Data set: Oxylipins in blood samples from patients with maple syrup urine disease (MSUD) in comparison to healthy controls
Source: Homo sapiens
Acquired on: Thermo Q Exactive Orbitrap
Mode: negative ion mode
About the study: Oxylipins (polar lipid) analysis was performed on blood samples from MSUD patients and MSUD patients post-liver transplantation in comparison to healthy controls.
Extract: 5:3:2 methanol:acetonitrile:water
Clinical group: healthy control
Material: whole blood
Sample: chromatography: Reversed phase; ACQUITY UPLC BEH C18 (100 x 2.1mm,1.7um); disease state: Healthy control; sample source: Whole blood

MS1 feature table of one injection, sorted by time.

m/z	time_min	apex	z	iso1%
239.129	3.25	2.0e5	-	-
297.047	3.25	1.8e5	-	-
310.931	3.25	1.3e5	-	-
652.289	3.25	1.2e5	1	39
499.292	3.25	1.2e5	-	-
636.316	3.25	1.1e5	-	-
592.254	3.25	1.1e5	1	31
193.883	3.25	7.9e4	-	-
403.151	3.26	1.1e5	-	-
209.118	3.26	7.5e4	-	-
641.226	3.26	6.8e4	-	-
286.970	3.26	6.1e4	-	-
514.279	3.26	5.8e4	-	-
385.239	3.27	6.6e4	-	-
602.312	3.27	3.2e5	1	33
448.308	3.27	2.1e5	1	32
556.268	3.27	7.8e4	-	-
627.376	3.27	6.3e4	-	-
417.215	3.27	5.6e4	-	-
397.260	3.28	1.3e5	1	30
227.165	3.28	9.7e4	-	-
223.134	3.29	2.0e5	-	-
616.251	3.29	1.1e5	1	27
293.176	3.29	6.6e4	-	-
576.295	3.30	3.1e5	1	32
272.959	3.30	5.9e4	-	-
369.174	3.31	2.9e5	1	19
159.978	3.31	2.6e5	1	11
160.975	3.32	1.9e5	-	-
576.259	3.32	1.0e5	1	35
318.980	3.33	2.9e5	-	-
594.305	3.33	1.2e5	-	-
155.107	3.34	6.7e4	-	-
203.060	3.34	2.9e5	-	-
173.030	3.34	2.6e5	-	-
362.970	3.34	1.7e5	-	-
670.302	3.34	1.7e5	1	40
244.138	3.34	1.4e5	-	-
566.277	3.34	1.3e5	1	36
556.326	3.34	5.6e4	-	-
260.916	3.34	5.4e4	-	-
309.207	3.35	2.9e5	1	17
291.197	3.35	7.7e4	-	-
145.035	3.35	6.9e4	-	-
187.082	3.35	6.3e4	-	-
321.147	3.35	1.9e5	1	16
476.242	3.35	1.4e5	1	22
190.888	3.35	9.1e4	-	-
160.892	3.36	4.5e5	-	-
156.894	3.36	4.3e5	-	-
242.943	3.36	4.0e5	-	-
161.893	3.36	2.8e5	-	-
186.929	3.36	1.3e5	-	-
295.228	3.36	1.0e5	-	-
204.966	3.36	6.8e4	-	-
427.234	3.37	4.7e5	1	26
159.893	3.37	4.3e5	-	-
288.937	3.37	2.5e5	1	15
446.172	3.37	1.2e5	-	-
301.121	3.37	1.1e5	-	-
217.112	3.37	8.9e4	-	-
484.328	3.37	7.6e4	-	-
167.107	3.37	7.5e4	-	-
311.000	3.37	7.3e4	-	-
248.909	3.37	6.9e4	-	-
620.321	3.37	6.8e4	-	-
417.205	3.37	6.4e4	-	-
275.037	3.37	1.2e5	-	-
253.106	3.37	9.9e4	-	-
379.211	3.37	9.7e4	-	-
307.035	3.37	8.5e4	-	-
294.953	3.37	7.5e4	-	-
387.115	3.37	6.5e4	-	-
378.918	3.37	6.2e4	-	-
149.008	3.37	5.9e4	-	-
243.053	3.37	5.6e4	-	-
184.889	3.37	5.4e4	-	-
285.065	3.38	3.3e5	-	-
304.914	3.38	2.6e5	-	-
226.966	3.38	2.3e5	-	-
297.047	3.38	1.9e5	-	-
180.972	3.38	1.5e5	-	-
368.184	3.38	5.8e4	-	-
506.253	3.38	5.5e4	-	-
459.203	3.38	1.7e5	1	29
463.233	3.39	1.3e5	1	26
160.975	3.40	1.8e5	-	-
373.979	3.41	5.8e4	-	-
492.274	3.42	2.3e5	1	23
255.160	3.42	2.1e5	-	-
534.251	3.42	8.0e4	1	37
520.268	3.42	5.7e4	-	-
698.334	3.42	5.8e4	-	-
540.239	3.43	1.4e5	-	-
160.975	3.43	1.8e5	-	-
446.173	3.44	1.2e5	1	33
221.118	3.45	1.8e5	-	-
313.120	3.45	1.5e5	-	-
283.109	3.45	1.5e5	-	-
580.326	3.45	1.1e5	1	32
